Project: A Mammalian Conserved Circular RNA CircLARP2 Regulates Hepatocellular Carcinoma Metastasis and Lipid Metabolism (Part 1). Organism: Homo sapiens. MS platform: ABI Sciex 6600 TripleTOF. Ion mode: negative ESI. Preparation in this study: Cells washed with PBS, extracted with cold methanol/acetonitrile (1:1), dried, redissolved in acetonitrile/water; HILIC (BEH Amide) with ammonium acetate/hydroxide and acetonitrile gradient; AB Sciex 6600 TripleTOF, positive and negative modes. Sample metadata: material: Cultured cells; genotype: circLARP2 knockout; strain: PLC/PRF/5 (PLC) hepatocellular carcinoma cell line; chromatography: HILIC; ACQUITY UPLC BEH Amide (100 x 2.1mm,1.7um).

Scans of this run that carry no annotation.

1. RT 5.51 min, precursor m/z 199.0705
intense	88.0404

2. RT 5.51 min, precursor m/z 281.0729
intense	88.0404

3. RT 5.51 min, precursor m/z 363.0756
moderate	170.0433 / 199.0705
intense	88.0417

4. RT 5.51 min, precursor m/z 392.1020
faint	170.0451
intense	88.0404 / 199.0705

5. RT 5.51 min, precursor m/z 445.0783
moderate	141.0172
intense	88.0430 / 170.0415 / 199.0705

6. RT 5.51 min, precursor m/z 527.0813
faint	252.0469 / 281.0705
moderate	88.0391 / 141.0172
intense	170.0451 / 199.0705

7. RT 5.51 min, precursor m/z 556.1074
faint	141.0205 / 252.0514 / 310.0996 / 363.0758 / 392.1029 / 444.9968
moderate	88.0417 / 281.0705
intense	170.0415 / 199.0665

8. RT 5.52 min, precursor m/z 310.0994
faint	199.0705
intense	88.0404

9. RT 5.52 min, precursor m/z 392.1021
moderate	170.0451
intense	88.0404 / 199.0705

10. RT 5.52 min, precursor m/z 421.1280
intense	88.0391 / 199.0685

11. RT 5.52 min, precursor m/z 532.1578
moderate	88.0417
intense	199.0685

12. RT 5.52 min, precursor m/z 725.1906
faint	88.0417 / 170.0433 / 503.1256 / 532.1541
moderate	281.0705 / 310.0946 / 392.0974 / 421.1238
intense	199.0685

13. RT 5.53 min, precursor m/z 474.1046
faint	211.0026 / 241.0927 / 364.0511
moderate	88.0404 / 130.0511 / 241.0774
intense	170.0433 / 199.0685

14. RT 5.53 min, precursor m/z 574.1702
faint	130.0559 / 130.0639 / 170.0415 / 200.0750 / 310.0946 / 352.1075
moderate	88.0417
intense	199.0725 / 241.0840

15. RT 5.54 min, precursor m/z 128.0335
intense	88.0430

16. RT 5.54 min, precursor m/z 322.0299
faint	96.9695 / 130.0623 / 162.9778
moderate	78.9595 / 138.9839
intense	88.0391 / 210.9985

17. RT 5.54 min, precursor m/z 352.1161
faint	241.0054 / 241.0796
moderate	112.0513 / 199.0666 / 211.0026
intense	88.0391 / 130.0607

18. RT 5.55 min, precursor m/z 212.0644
faint	130.0495
moderate	78.9608
intense	88.0417

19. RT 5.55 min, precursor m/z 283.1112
faint	130.0607
intense	88.0404

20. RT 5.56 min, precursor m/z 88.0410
faint	71.0143 / 72.0148
moderate	40.0241 / 45.0032
intense	88.0430

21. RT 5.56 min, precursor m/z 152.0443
moderate	45.9946 / 86.0243 / 122.0367
intense	41.0169 / 88.0430

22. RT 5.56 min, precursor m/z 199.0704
intense	88.0404

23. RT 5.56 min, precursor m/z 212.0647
faint	78.9608 / 130.0511
intense	88.0404

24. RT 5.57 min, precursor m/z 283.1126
faint	130.0591
intense	88.0404

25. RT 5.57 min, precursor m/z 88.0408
moderate	44.9994 / 71.0155
intense	42.0383 / 88.0430

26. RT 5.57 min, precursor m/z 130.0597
intense	41.0151 / 88.0404

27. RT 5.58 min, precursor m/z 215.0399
intense	61.9889 / 88.0417

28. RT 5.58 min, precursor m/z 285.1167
faint	41.0151 / 84.0470 / 105.0226 / 132.0682
moderate	89.0452 / 130.0639
intense	88.0390 / 90.0451

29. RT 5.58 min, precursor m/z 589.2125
faint	72.9959 / 199.0685 / 223.0762 / 242.0951 / 265.1058 / 284.1152 / 284.1341
moderate	88.0417 / 130.0639
intense	241.0905 / 283.1142

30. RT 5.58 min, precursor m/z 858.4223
moderate	130.0607 / 241.0883 / 241.1014 / 265.1035 / 784.3937 / 828.4055 / 828.4419 / 840.3994 / 855.6949
intense	283.1165 / 814.3872

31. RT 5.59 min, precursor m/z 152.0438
faint	45.9936 / 122.0350
moderate	86.0282
intense	41.0160

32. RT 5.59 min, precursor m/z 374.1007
faint	59.0109 / 83.0145 / 89.0214 / 101.0294 / 131.0320 / 170.0268 / 202.0514 / 223.0489 / 236.0640 / 263.0689 / 293.0014
moderate	88.0430 / 101.0237 / 149.0424 / 149.0527
intense	61.9889 / 152.0474

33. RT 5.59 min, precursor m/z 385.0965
intense	72.9947

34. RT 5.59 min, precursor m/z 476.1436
faint	112.0454 / 113.0187 / 152.0370 / 161.0479 / 164.0432 / 207.0311 / 223.0762 / 229.1316 / 263.0667 / 305.0797 / 305.0968 / 317.6598 / 324.1615 / 358.1660 / 432.1991 / 432.2430
moderate	170.0414 / 199.0685 / 212.0632 / 265.0989 / 457.1966 / 457.2207
intense	88.0390 / 130.0655 / 241.0861 / 283.1071 / 342.1749

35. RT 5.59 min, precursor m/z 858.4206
faint	241.0839 / 283.1071 / 784.3859 / 814.3832 / 814.4233 / 828.3974 / 855.6990
intense	858.4140

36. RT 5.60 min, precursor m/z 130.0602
intense	41.0169 / 88.0418

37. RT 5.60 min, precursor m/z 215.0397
faint	78.9596
intense	61.9890 / 88.0405

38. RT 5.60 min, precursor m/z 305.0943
faint	41.0124 / 130.0656 / 152.0441
moderate	88.0444 / 141.0207
intense	59.0142

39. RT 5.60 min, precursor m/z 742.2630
faint	95.0189 / 101.0210 / 143.0335
moderate	71.0120 / 85.0277 / 88.0378 / 89.0254 / 130.0592 / 161.0463
intense	113.0218 / 283.1145 / 436.1581

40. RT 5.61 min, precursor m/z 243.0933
intense	78.9596 / 88.0418 / 89.0254 / 89.0453 / 89.0520 / 90.0466 / 114.0459 / 114.0594 / 131.0643 / 132.0603

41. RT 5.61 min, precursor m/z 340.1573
faint	58.0306 / 131.0450 / 145.0487 / 167.0463
moderate	89.0268 / 130.0592 / 145.0944 / 209.0906
intense	88.0405 / 187.1090

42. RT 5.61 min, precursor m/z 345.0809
moderate	41.0133 / 41.0196 / 59.0077 / 74.0273 / 112.0514 / 135.0318 / 141.0040 / 144.0098 / 145.0657 / 145.0978 / 162.0322 / 186.0303 / 192.0228
intense	88.0405 / 105.0170 / 130.0656 / 152.0459 / 187.1032

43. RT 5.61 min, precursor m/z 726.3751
faint	85.0277 / 89.0228 / 95.0189 / 143.0385 / 283.1122
moderate	161.0446
intense	88.0431 / 113.0233 / 130.0592 / 726.3837

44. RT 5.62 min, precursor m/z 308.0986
faint	87.0059 / 112.0380 / 128.0447 / 130.0608
moderate	109.0406 / 130.0463 / 137.0345
intense	88.0404 / 155.0458

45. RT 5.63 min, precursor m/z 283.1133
faint	112.0514 / 130.0592
intense	88.0404

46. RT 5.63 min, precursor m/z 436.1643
faint	152.0389 / 196.0548 / 223.0743 / 263.0714 / 420.1817
moderate	112.0514 / 152.0475 / 199.0706 / 199.1083 / 241.0863 / 265.1060
intense	88.0418 / 130.0592 / 283.1097

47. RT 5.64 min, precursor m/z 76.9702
intense	59.9689 / 76.9719

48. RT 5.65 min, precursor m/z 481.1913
faint	89.0267 / 99.0520 / 143.0435 / 217.0999 / 299.0867 / 343.1270 / 343.1609 / 463.2013 / 481.1848
moderate	74.0272 / 96.0103 / 113.0277 / 147.0422 / 179.0405 / 260.1010 / 261.0854
intense	118.0509 / 164.0721 / 361.1480

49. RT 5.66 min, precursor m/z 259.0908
faint	140.0328
intense	74.0248 / 118.0509

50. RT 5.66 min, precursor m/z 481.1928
faint	125.0336 / 147.0439 / 161.0355 / 161.0462 / 179.0537 / 196.0724 / 217.1020 / 260.1032 / 343.1348 / 361.1373 / 463.1892
moderate	74.0272 / 113.0247 / 261.0900
intense	118.0524 / 164.0703

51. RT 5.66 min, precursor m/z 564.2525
faint	74.0199 / 96.0075 / 164.0757 / 198.0489 / 244.0625 / 261.0877 / 271.1061 / 313.1158 / 331.1203 / 331.1382 / 343.1426 / 356.0418
moderate	118.0509 / 164.0649 / 259.0981 / 260.0897 / 261.0786 / 344.1142 / 361.1640 / 388.1481 / 419.1711 / 458.1918 / 477.2046 / 521.2385
intense	432.1788 / 476.1953 / 520.2156 / 564.2474
